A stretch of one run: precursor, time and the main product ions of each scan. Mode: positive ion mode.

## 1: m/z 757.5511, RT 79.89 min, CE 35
397.108 | 284; 453.248 | 298; 479.414 | 808; 497.251 | 611; 501.386 | 994; 580.457 | 381; 585.471 | 301; 616.415 | 340; 624.975 | 362; 629.308 | 305; 706.530 | 466; 732.911 | 553; 738.618 | 999; 739.541 | 472

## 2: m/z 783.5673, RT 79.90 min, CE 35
399.330 | 753; 521.344 | 857; 523.617 | 488; 573.361 | 534; 598.276 | 676; 654.547 | 486; 655.654 | 602; 708.121 | 601; 719.183 | 596; 723.606 | 524; 724.696 | 488; 748.638 | 451; 751.301 | 925; 765.408 | 999

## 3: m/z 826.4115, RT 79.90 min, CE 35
274.043 | 85; 499.307 | 57; 517.338 | 103; 661.674 | 63; 679.409 | 319; 697.245 | 47; 733.577 | 52; 752.209 | 49; 790.668 | 83; 793.412 | 183; 794.525 | 87; 795.706 | 77; 807.327 | 177; 808.400 | 999

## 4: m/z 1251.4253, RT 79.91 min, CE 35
663.296 | 422; 715.419 | 999; 872.489 | 384; 1077.396 | 757; 1190.257 | 379; 1232.199 | 830; 1233.971 | 600

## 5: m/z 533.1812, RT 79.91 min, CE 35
316.111 | 172; 339.100 | 124; 343.246 | 199; 370.826 | 121; 401.365 | 179; 421.200 | 305; 428.070 | 149; 431.178 | 157; 448.433 | 465; 459.341 | 156; 474.770 | 149; 491.292 | 114; 515.362 | 999; 517.465 | 184

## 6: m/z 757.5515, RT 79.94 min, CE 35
479.549 | 412; 501.221 | 372; 519.941 | 283; 573.438 | 383; 585.328 | 191; 595.667 | 242; 609.424 | 145; 641.338 | 156; 669.502 | 152; 720.627 | 350; 738.480 | 999; 739.429 | 476; 740.613 | 290; 747.604 | 260

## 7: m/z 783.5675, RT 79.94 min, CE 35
484.851 | 501; 503.583 | 652; 507.309 | 524; 574.736 | 454; 620.030 | 431; 627.744 | 438; 637.152 | 385; 641.493 | 387; 654.497 | 387; 660.515 | 391; 740.011 | 720; 756.549 | 999; 758.338 | 410; 765.565 | 771

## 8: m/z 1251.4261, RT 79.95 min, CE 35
611.604 | 348; 904.356 | 981; 916.756 | 558; 1079.935 | 999; 1103.203 | 662; 1176.702 | 663; 1178.376 | 558; 1179.459 | 609; 1189.344 | 717; 1232.666 | 399

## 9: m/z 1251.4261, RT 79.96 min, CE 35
792.038 | 352; 943.127 | 999; 1053.675 | 786; 1233.427 | 785; 1234.190 | 460; 1234.797 | 461

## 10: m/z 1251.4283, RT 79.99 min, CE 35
634.353 | 559; 865.360 | 506; 968.205 | 999; 1085.069 | 514; 1096.430 | 826; 1155.298 | 719; 1191.374 | 612; 1233.276 | 879; 1234.759 | 453

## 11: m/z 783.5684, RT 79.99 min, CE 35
472.546 | 326; 506.517 | 858; 522.158 | 298; 534.228 | 310; 633.679 | 646; 655.508 | 555; 686.066 | 298; 709.169 | 511; 714.342 | 498; 724.794 | 383; 740.074 | 270; 766.466 | 355; 767.594 | 999; 768.263 | 498

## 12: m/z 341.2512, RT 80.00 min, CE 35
205.181 | 16; 247.268 | 15; 301.353 | 12; 307.280 | 25; 325.302 | 999

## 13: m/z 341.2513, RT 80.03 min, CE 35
108.999 | 19; 121.044 | 33; 135.087 | 38; 147.018 | 15; 149.135 | 21; 161.023 | 17; 163.102 | 17; 175.100 | 16; 187.230 | 16; 231.140 | 23; 245.129 | 18; 247.310 | 39; 305.236 | 23; 323.290 | 999

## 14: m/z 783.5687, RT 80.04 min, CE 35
410.304 | 173; 493.590 | 113; 501.257 | 113; 503.393 | 138; 520.437 | 116; 521.505 | 469; 560.723 | 123; 595.352 | 145; 618.492 | 146; 656.251 | 182; 682.391 | 103; 728.977 | 225; 766.544 | 999; 775.055 | 206

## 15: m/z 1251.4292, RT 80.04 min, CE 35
929.600 | 573; 975.510 | 881; 993.227 | 515; 1039.394 | 570; 1121.231 | 457; 1215.683 | 999; 1233.458 | 659

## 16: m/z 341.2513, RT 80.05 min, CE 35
205.097 | 32; 233.210 | 16; 247.196 | 21; 249.056 | 11; 284.269 | 12; 307.340 | 28; 325.264 | 999

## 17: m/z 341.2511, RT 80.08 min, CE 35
109.027 | 20; 121.037 | 32; 135.071 | 42; 146.973 | 14; 149.123 | 23; 160.981 | 25; 203.078 | 15; 217.116 | 17; 231.190 | 13; 245.258 | 15; 247.292 | 59; 305.307 | 31; 313.352 | 14; 323.283 | 999

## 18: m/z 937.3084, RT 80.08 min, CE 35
649.479 | 316; 745.374 | 289; 754.281 | 508; 790.141 | 615; 798.696 | 355; 807.403 | 578; 830.538 | 344; 883.435 | 272; 904.239 | 345; 905.795 | 380; 918.660 | 673; 919.587 | 999; 920.848 | 383; 930.392 | 272

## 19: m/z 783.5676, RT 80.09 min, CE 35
362.302 | 261; 505.578 | 544; 608.125 | 417; 616.397 | 255; 643.779 | 234; 655.304 | 411; 661.502 | 478; 718.003 | 478; 719.730 | 440; 728.595 | 300; 734.710 | 277; 748.625 | 437; 765.129 | 547; 766.516 | 999

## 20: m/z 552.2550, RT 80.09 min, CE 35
311.200 | 28; 368.155 | 34; 370.152 | 200; 372.325 | 30; 386.242 | 90; 404.293 | 45; 405.362 | 999; 422.678 | 25; 423.290 | 96; 449.169 | 57; 459.309 | 79; 477.222 | 194; 533.474 | 43; 534.416 | 264

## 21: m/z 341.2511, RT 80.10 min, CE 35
205.119 | 34; 233.095 | 14; 247.202 | 17; 284.214 | 19; 307.255 | 39; 325.286 | 999; 326.277 | 15

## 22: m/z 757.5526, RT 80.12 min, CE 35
445.293 | 404; 479.851 | 765; 497.378 | 848; 498.208 | 371; 501.462 | 999; 541.490 | 342; 542.508 | 337; 555.310 | 402; 611.553 | 596; 626.693 | 410; 687.473 | 372; 712.216 | 401; 739.526 | 702; 740.619 | 401

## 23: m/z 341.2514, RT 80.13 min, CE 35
109.019 | 21; 121.034 | 31; 135.045 | 46; 146.973 | 18; 149.099 | 20; 161.015 | 19; 163.146 | 13; 173.054 | 11; 217.150 | 13; 231.190 | 17; 245.151 | 22; 247.259 | 48; 305.298 | 35; 323.263 | 999

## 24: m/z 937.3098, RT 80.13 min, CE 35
501.779 | 296; 679.612 | 337; 722.799 | 337; 771.236 | 378; 789.679 | 263; 798.146 | 296; 807.331 | 908; 808.673 | 261; 816.719 | 625; 854.367 | 276; 874.527 | 276; 901.209 | 340; 918.340 | 999; 919.183 | 719

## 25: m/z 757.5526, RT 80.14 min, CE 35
281.257 | 273; 498.391 | 814; 502.422 | 413; 512.488 | 360; 517.401 | 345; 529.426 | 386; 542.519 | 249; 660.308 | 292; 681.155 | 257; 687.448 | 456; 693.047 | 331; 715.447 | 612; 741.033 | 999; 741.732 | 593

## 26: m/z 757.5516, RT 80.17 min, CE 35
479.557 | 284; 497.556 | 542; 501.411 | 890; 541.310 | 425; 573.745 | 237; 577.289 | 184; 611.691 | 193; 627.410 | 342; 628.306 | 183; 687.462 | 999; 702.337 | 237; 739.558 | 644; 740.568 | 337; 741.477 | 210

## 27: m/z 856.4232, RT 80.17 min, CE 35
529.668 | 18; 547.471 | 124; 624.260 | 16; 677.565 | 48; 695.523 | 262; 709.442 | 113; 710.282 | 12; 726.872 | 51; 727.512 | 199; 763.502 | 19; 781.534 | 106; 824.434 | 35; 837.863 | 168; 838.465 | 999

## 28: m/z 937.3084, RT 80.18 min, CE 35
342.981 | 147; 388.682 | 148; 649.307 | 186; 733.132 | 326; 770.673 | 190; 781.135 | 206; 784.256 | 311; 798.081 | 188; 806.269 | 167; 807.406 | 999; 809.384 | 264; 825.667 | 187; 918.630 | 804; 919.548 | 166

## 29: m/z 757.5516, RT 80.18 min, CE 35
323.181 | 180; 480.319 | 434; 503.724 | 368; 517.463 | 519; 519.320 | 226; 535.458 | 433; 584.415 | 174; 659.327 | 221; 669.344 | 212; 682.495 | 222; 687.512 | 538; 688.416 | 390; 694.522 | 171; 741.374 | 999

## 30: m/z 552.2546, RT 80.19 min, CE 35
310.112 | 12; 370.168 | 114; 372.405 | 22; 386.188 | 21; 403.292 | 12; 405.168 | 999; 423.157 | 132; 449.330 | 24; 459.277 | 42; 477.291 | 113; 518.423 | 19; 533.165 | 30; 534.391 | 154; 542.489 | 22

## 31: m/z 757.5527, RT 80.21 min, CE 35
339.204 | 168; 479.438 | 248; 497.509 | 999; 498.724 | 152; 501.512 | 655; 519.555 | 246; 566.608 | 127; 570.924 | 123; 573.437 | 122; 593.287 | 146; 629.642 | 241; 687.493 | 249; 739.582 | 572; 741.678 | 177

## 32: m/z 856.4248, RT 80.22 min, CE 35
310.139 | 11; 505.475 | 13; 529.641 | 17; 547.370 | 120; 624.298 | 40; 677.589 | 31; 695.516 | 165; 709.456 | 118; 726.748 | 18; 727.433 | 196; 781.576 | 59; 820.420 | 12; 824.238 | 12; 838.462 | 999

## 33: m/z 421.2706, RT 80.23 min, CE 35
144.091 | 23; 210.082 | 21; 222.080 | 18; 223.151 | 19; 260.208 | 50; 261.217 | 29; 278.190 | 21; 326.253 | 68; 343.366 | 18; 368.337 | 31; 385.315 | 999; 386.317 | 446; 403.275 | 686; 404.265 | 450

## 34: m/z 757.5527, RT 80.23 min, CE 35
455.291 | 158; 468.420 | 148; 480.508 | 148; 483.285 | 160; 489.024 | 169; 497.262 | 138; 521.680 | 138; 529.528 | 467; 589.891 | 160; 687.605 | 687; 737.950 | 250; 740.693 | 546; 741.491 | 999; 742.326 | 392

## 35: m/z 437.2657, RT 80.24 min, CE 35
144.039 | 127; 161.068 | 159; 187.154 | 31; 239.045 | 270; 374.396 | 31; 387.165 | 36; 391.299 | 710; 401.353 | 42; 402.263 | 59; 404.413 | 111; 405.389 | 999; 418.217 | 63; 419.332 | 513; 420.289 | 62

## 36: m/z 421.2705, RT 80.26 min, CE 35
144.023 | 34; 209.987 | 29; 223.114 | 23; 224.988 | 24; 260.226 | 55; 261.175 | 25; 326.217 | 75; 368.320 | 38; 385.333 | 999; 386.398 | 445; 393.425 | 26; 402.327 | 28; 403.300 | 690; 404.398 | 471

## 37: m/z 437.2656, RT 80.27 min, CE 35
143.985 | 112; 161.087 | 193; 187.030 | 36; 209.080 | 38; 239.111 | 291; 373.042 | 28; 391.339 | 805; 400.178 | 32; 401.345 | 66; 402.373 | 80; 405.295 | 999; 418.324 | 81; 419.329 | 582; 420.337 | 82

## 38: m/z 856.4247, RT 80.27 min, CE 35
547.326 | 91; 677.497 | 25; 695.415 | 159; 709.548 | 79; 727.373 | 160; 763.435 | 20; 781.561 | 78; 793.279 | 20; 806.532 | 11; 824.271 | 26; 838.481 | 999

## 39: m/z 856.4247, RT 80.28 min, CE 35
547.433 | 128; 548.454 | 68; 677.523 | 31; 695.572 | 170; 696.604 | 121; 709.492 | 105; 710.432 | 63; 727.369 | 228; 728.479 | 75; 781.522 | 78; 782.664 | 80; 821.545 | 42; 838.447 | 999; 839.462 | 590

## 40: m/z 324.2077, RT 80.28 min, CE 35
212.127 | 39; 268.132 | 999; 305.353 | 13; 306.207 | 11

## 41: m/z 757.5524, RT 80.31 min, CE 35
271.107 | 149; 419.339 | 215; 479.229 | 215; 497.120 | 206; 501.524 | 999; 528.528 | 206; 540.801 | 160; 541.409 | 274; 551.114 | 294; 613.058 | 401; 697.416 | 352; 738.593 | 332; 740.046 | 140; 747.599 | 208

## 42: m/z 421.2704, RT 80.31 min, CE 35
144.039 | 34; 210.074 | 23; 223.177 | 18; 260.226 | 53; 261.269 | 24; 278.278 | 24; 326.346 | 82; 368.390 | 29; 385.320 | 999; 386.329 | 486; 393.332 | 24; 402.694 | 74; 403.298 | 613; 404.385 | 412

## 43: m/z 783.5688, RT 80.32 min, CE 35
379.104 | 999; 520.318 | 377; 521.548 | 396; 593.924 | 329; 621.629 | 351; 627.635 | 328; 654.465 | 657; 661.214 | 368; 721.406 | 536; 737.651 | 331; 743.622 | 630; 762.269 | 695; 765.235 | 337; 765.848 | 430

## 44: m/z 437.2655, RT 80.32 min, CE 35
143.996 | 146; 160.951 | 165; 187.138 | 50; 239.174 | 260; 277.243 | 54; 342.251 | 24; 377.304 | 26; 391.362 | 679; 401.293 | 27; 402.300 | 64; 405.238 | 999; 418.480 | 98; 419.316 | 430; 420.155 | 87

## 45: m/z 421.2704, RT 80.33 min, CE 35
144.056 | 50; 210.020 | 32; 223.033 | 33; 260.233 | 48; 261.304 | 49; 326.254 | 60; 327.314 | 36; 368.306 | 30; 385.300 | 999; 386.292 | 789; 387.310 | 209; 403.270 | 718; 404.289 | 725; 405.275 | 206

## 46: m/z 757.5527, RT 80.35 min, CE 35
387.420 | 198; 479.380 | 394; 497.561 | 265; 501.517 | 613; 519.451 | 144; 542.585 | 272; 627.650 | 152; 630.227 | 132; 651.100 | 122; 715.247 | 140; 727.291 | 154; 739.142 | 999; 740.558 | 286; 745.611 | 226

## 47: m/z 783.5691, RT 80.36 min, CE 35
379.284 | 603; 501.191 | 252; 540.233 | 251; 559.262 | 231; 610.615 | 376; 616.115 | 397; 620.340 | 442; 621.216 | 401; 685.613 | 231; 735.905 | 425; 743.239 | 274; 743.881 | 251; 765.104 | 999; 770.082 | 500

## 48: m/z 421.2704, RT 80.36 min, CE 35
143.986 | 39; 210.058 | 32; 223.196 | 35; 260.247 | 56; 261.210 | 40; 326.306 | 68; 327.390 | 27; 368.273 | 43; 385.324 | 999; 386.319 | 805; 387.393 | 160; 403.284 | 841; 404.331 | 672; 405.343 | 166

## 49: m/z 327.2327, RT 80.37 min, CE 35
137.015 | 82; 151.034 | 54; 163.062 | 67; 175.120 | 65; 177.139 | 205; 189.145 | 153; 191.014 | 129; 203.171 | 141; 213.191 | 60; 217.036 | 91; 227.190 | 56; 231.170 | 63; 271.143 | 75; 309.194 | 999

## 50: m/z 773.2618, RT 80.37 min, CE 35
634.242 | 419; 635.125 | 999; 652.216 | 570; 653.483 | 343; 682.053 | 107; 689.860 | 111; 711.416 | 182; 729.230 | 146; 732.402 | 111; 737.951 | 107; 738.848 | 134; 754.495 | 177; 755.391 | 358; 756.135 | 150

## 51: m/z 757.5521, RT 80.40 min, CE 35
497.475 | 807; 501.531 | 999; 512.719 | 222; 584.469 | 250; 587.759 | 185; 594.927 | 157; 619.321 | 167; 667.088 | 139; 683.955 | 156; 710.364 | 156; 720.622 | 156; 725.181 | 261; 733.320 | 147; 739.381 | 694

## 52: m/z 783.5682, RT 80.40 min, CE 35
379.425 | 464; 398.456 | 341; 480.511 | 445; 501.509 | 257; 505.164 | 462; 515.402 | 563; 581.679 | 223; 588.165 | 355; 589.278 | 256; 654.390 | 306; 655.295 | 355; 765.497 | 999; 767.166 | 223; 779.712 | 291

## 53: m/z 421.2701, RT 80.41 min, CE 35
143.991 | 36; 210.124 | 28; 223.190 | 22; 260.325 | 47; 261.250 | 34; 326.357 | 67; 327.344 | 27; 368.307 | 37; 385.342 | 999; 386.335 | 689; 387.316 | 167; 403.301 | 754; 404.284 | 671; 405.353 | 128

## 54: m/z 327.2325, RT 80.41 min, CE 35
136.937 | 72; 163.119 | 77; 175.065 | 82; 177.049 | 207; 189.082 | 155; 191.162 | 130; 203.058 | 161; 217.175 | 89; 231.117 | 76; 243.122 | 74; 249.223 | 72; 257.205 | 65; 271.171 | 124; 309.281 | 999

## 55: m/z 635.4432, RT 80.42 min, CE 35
409.396 | 54; 585.463 | 215; 602.455 | 61; 603.465 | 35; 616.867 | 102; 617.513 | 999

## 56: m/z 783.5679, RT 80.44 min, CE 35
414.976 | 829; 501.844 | 646; 506.179 | 999; 521.269 | 718; 538.805 | 585; 541.230 | 412; 594.133 | 412; 604.551 | 441; 655.805 | 413; 719.346 | 471; 735.559 | 732; 739.470 | 588; 741.121 | 712; 766.886 | 415

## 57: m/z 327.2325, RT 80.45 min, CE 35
136.980 | 105; 177.047 | 215; 189.031 | 220; 191.139 | 163; 203.155 | 217; 217.125 | 157; 229.151 | 91; 231.139 | 121; 243.156 | 140; 249.298 | 100; 257.153 | 109; 271.172 | 179; 284.312 | 89; 309.245 | 999

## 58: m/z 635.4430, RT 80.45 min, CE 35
409.393 | 45; 497.166 | 19; 585.470 | 225; 602.572 | 56; 603.448 | 56; 617.383 | 999

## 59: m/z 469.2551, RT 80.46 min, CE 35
208.194 | 121; 239.088 | 275; 292.284 | 95; 336.413 | 94; 390.466 | 83; 411.427 | 116; 412.201 | 122; 423.060 | 353; 436.185 | 95; 437.386 | 195; 440.396 | 155; 450.675 | 756; 451.319 | 999; 452.357 | 286

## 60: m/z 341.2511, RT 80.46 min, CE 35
109.051 | 14; 123.095 | 12; 136.950 | 10; 145.068 | 10; 205.080 | 13; 233.127 | 10; 247.271 | 22; 249.225 | 11; 297.294 | 10; 301.301 | 11; 307.333 | 57; 325.286 | 999; 326.222 | 18; 334.165 | 17

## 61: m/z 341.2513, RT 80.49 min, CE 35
109.035 | 14; 120.947 | 36; 135.094 | 33; 146.959 | 21; 149.053 | 20; 157.010 | 14; 160.976 | 17; 203.146 | 17; 231.134 | 15; 245.210 | 20; 247.285 | 45; 299.192 | 16; 305.185 | 19; 323.278 | 999

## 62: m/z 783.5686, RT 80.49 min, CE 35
222.963 | 293; 251.087 | 275; 256.002 | 318; 352.126 | 274; 509.420 | 294; 549.626 | 293; 598.579 | 341; 688.693 | 428; 711.461 | 449; 766.130 | 999; 767.021 | 411; 767.626 | 282; 770.740 | 739; 774.888 | 357

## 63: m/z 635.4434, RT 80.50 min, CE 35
271.093 | 18; 409.389 | 38; 497.247 | 15; 585.441 | 194; 602.433 | 36; 603.439 | 59; 617.414 | 999

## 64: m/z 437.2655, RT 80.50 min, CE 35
143.958 | 145; 161.011 | 290; 187.215 | 113; 239.030 | 350; 240.143 | 71; 277.187 | 39; 391.370 | 999; 392.325 | 559; 402.325 | 79; 405.311 | 875; 406.423 | 269; 419.247 | 493; 420.297 | 352; 421.352 | 48

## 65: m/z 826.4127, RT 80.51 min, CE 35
271.001 | 66; 448.358 | 71; 510.452 | 63; 622.114 | 63; 630.838 | 97; 682.790 | 62; 697.602 | 97; 765.431 | 80; 780.247 | 106; 793.734 | 134; 794.507 | 316; 806.804 | 62; 808.086 | 999; 816.443 | 105

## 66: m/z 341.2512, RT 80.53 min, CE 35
109.019 | 22; 120.982 | 26; 135.130 | 36; 146.963 | 26; 149.133 | 21; 160.997 | 19; 175.083 | 13; 189.105 | 17; 217.206 | 22; 231.213 | 18; 245.268 | 21; 247.284 | 51; 305.350 | 20; 323.273 | 999

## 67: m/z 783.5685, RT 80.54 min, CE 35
294.312 | 200; 321.362 | 229; 573.684 | 211; 611.377 | 210; 633.429 | 328; 667.521 | 210; 710.556 | 291; 712.341 | 211; 719.386 | 265; 737.388 | 211; 740.736 | 405; 748.492 | 630; 766.627 | 999; 769.976 | 195

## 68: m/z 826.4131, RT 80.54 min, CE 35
274.144 | 235; 409.144 | 63; 563.361 | 61; 646.601 | 144; 663.227 | 106; 691.360 | 74; 697.186 | 104; 722.702 | 54; 781.665 | 56; 790.048 | 117; 790.680 | 57; 793.587 | 327; 794.678 | 184; 808.396 | 999

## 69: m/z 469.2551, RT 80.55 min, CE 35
183.235 | 41; 277.276 | 68; 293.054 | 64; 318.291 | 53; 337.300 | 69; 380.148 | 65; 381.119 | 41; 423.262 | 153; 432.096 | 52; 437.369 | 109; 450.426 | 278; 451.334 | 999; 452.139 | 217; 461.048 | 213

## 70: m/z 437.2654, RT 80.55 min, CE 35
144.037 | 191; 161.092 | 285; 187.002 | 70; 239.124 | 355; 240.129 | 119; 277.316 | 63; 391.332 | 999; 392.340 | 614; 402.456 | 100; 405.315 | 689; 406.407 | 286; 419.298 | 518; 420.284 | 558; 421.246 | 48

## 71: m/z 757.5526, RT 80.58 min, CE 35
415.301 | 187; 464.423 | 266; 497.395 | 802; 498.517 | 414; 501.410 | 999; 502.507 | 315; 611.534 | 281; 629.449 | 505; 677.445 | 278; 683.679 | 533; 687.657 | 226; 740.014 | 529; 740.922 | 224; 741.749 | 202

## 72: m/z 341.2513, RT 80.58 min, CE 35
106.992 | 17; 109.015 | 18; 120.913 | 43; 135.079 | 32; 149.060 | 23; 161.051 | 21; 189.048 | 22; 217.197 | 15; 231.193 | 17; 245.242 | 18; 247.240 | 64; 299.325 | 16; 305.260 | 32; 323.257 | 999

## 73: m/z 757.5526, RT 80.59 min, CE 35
345.677 | 313; 355.110 | 266; 410.333 | 382; 421.302 | 289; 479.139 | 515; 498.521 | 428; 502.367 | 771; 503.796 | 841; 519.673 | 275; 593.997 | 511; 687.429 | 553; 740.348 | 365; 741.437 | 999; 742.733 | 312

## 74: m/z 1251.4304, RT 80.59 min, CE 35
657.250 | 482; 722.232 | 302; 759.316 | 588; 772.549 | 522; 909.943 | 339; 918.684 | 808; 949.608 | 771; 1035.085 | 482; 1094.271 | 553; 1160.375 | 455; 1162.720 | 569; 1186.754 | 455; 1214.411 | 861; 1232.608 | 999

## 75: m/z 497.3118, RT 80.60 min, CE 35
236.236 | 77; 261.307 | 51; 335.359 | 409; 336.913 | 45; 347.265 | 44; 351.320 | 42; 365.381 | 78; 443.454 | 106; 453.395 | 45; 461.392 | 98; 465.191 | 36; 469.395 | 157; 478.438 | 995; 479.472 | 999

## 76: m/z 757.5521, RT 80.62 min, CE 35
311.211 | 232; 479.484 | 633; 480.443 | 199; 491.332 | 280; 497.068 | 567; 497.677 | 999; 498.485 | 230; 501.483 | 687; 619.197 | 209; 629.416 | 773; 653.520 | 233; 690.695 | 208; 739.446 | 419; 740.508 | 376

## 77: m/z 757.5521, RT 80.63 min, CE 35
381.423 | 541; 446.026 | 294; 480.512 | 999; 499.480 | 432; 502.655 | 501; 506.388 | 361; 543.393 | 377; 574.646 | 921; 613.073 | 432; 630.467 | 965; 684.505 | 329; 740.877 | 303; 741.525 | 920; 742.157 | 432

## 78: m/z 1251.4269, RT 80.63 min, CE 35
762.526 | 257; 835.678 | 566; 854.203 | 338; 926.717 | 365; 928.741 | 284; 974.318 | 999; 1027.382 | 369; 1082.702 | 230; 1100.002 | 426; 1111.699 | 310; 1153.355 | 392; 1214.666 | 230; 1231.732 | 292; 1235.084 | 176

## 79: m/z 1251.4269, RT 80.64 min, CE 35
848.798 | 445; 907.935 | 340; 1113.639 | 330; 1123.521 | 999

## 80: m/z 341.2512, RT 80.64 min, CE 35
108.982 | 12; 204.994 | 14; 284.143 | 14; 297.264 | 16; 301.189 | 11; 307.323 | 39; 325.282 | 999

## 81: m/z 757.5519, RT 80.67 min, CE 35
423.374 | 180; 429.134 | 218; 435.669 | 265; 479.573 | 573; 480.461 | 277; 486.721 | 142; 497.272 | 372; 501.532 | 999; 517.424 | 132; 542.457 | 141; 629.425 | 799; 715.722 | 154; 733.683 | 192; 741.553 | 147

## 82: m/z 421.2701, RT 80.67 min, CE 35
143.968 | 46; 210.121 | 24; 222.104 | 19; 223.157 | 20; 260.234 | 60; 261.303 | 24; 278.268 | 26; 326.354 | 95; 368.367 | 37; 376.453 | 21; 385.333 | 999; 386.377 | 385; 403.273 | 649; 404.307 | 444

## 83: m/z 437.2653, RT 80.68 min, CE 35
144.006 | 183; 160.952 | 205; 187.008 | 75; 239.139 | 329; 259.258 | 26; 277.272 | 41; 391.294 | 999; 392.275 | 26; 401.481 | 72; 402.388 | 68; 405.344 | 673; 418.377 | 119; 419.309 | 642; 420.224 | 76

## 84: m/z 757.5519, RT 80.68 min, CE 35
280.910 | 612; 427.328 | 496; 428.512 | 717; 501.147 | 999; 502.415 | 620; 509.509 | 470; 517.382 | 699; 579.795 | 754; 613.592 | 477; 630.240 | 834; 661.071 | 947; 693.259 | 610; 713.592 | 745; 715.527 | 727

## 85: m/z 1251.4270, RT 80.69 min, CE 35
826.385 | 402; 927.477 | 320; 947.115 | 375; 1057.531 | 490; 1084.302 | 347; 1103.421 | 999; 1112.551 | 403; 1121.615 | 264; 1189.264 | 653; 1205.750 | 467; 1216.031 | 546; 1233.515 | 320

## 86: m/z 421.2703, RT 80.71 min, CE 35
144.055 | 34; 210.119 | 20; 225.095 | 22; 245.191 | 22; 260.248 | 54; 261.215 | 24; 326.289 | 63; 368.393 | 41; 376.402 | 24; 385.328 | 999; 386.389 | 458; 393.354 | 29; 403.271 | 681; 404.299 | 473

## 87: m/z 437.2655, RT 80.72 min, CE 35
143.911 | 148; 161.039 | 178; 187.102 | 52; 209.084 | 57; 239.042 | 303; 277.191 | 74; 308.268 | 69; 391.350 | 913; 401.413 | 96; 402.407 | 70; 405.341 | 999; 418.252 | 84; 419.285 | 527; 420.203 | 80

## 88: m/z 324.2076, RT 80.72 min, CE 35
212.120 | 36; 268.103 | 999; 280.249 | 10; 306.341 | 16

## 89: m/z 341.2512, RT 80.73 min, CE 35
123.145 | 10; 137.117 | 14; 159.079 | 14; 177.068 | 10; 233.207 | 11; 247.190 | 39; 283.277 | 13; 307.251 | 61; 325.278 | 999; 326.302 | 23

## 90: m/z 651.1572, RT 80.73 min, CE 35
246.074 | 18; 271.075 | 999; 433.192 | 57; 475.374 | 24; 519.226 | 771; 521.275 | 21; 565.061 | 29; 585.801 | 20; 600.683 | 19; 604.480 | 21; 605.295 | 20; 614.354 | 19; 632.605 | 49; 633.655 | 47

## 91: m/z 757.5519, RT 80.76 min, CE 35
497.392 | 631; 500.431 | 187; 501.452 | 999; 567.250 | 179; 573.516 | 295; 659.624 | 280; 667.515 | 214; 682.147 | 267; 693.333 | 615; 694.739 | 188; 738.489 | 973; 739.521 | 994; 740.788 | 244; 747.398 | 192

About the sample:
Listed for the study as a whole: Petroselinum crispum, blank sample
Mass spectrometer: LTQ-FT (Thermo Fisher Scientific)
This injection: cultivar: Paramount; organism: Petroselinum crispum; tissue: root; treatment: cultivation shelf grown, 34S labeled
Title: LC-MS analysis of parsley
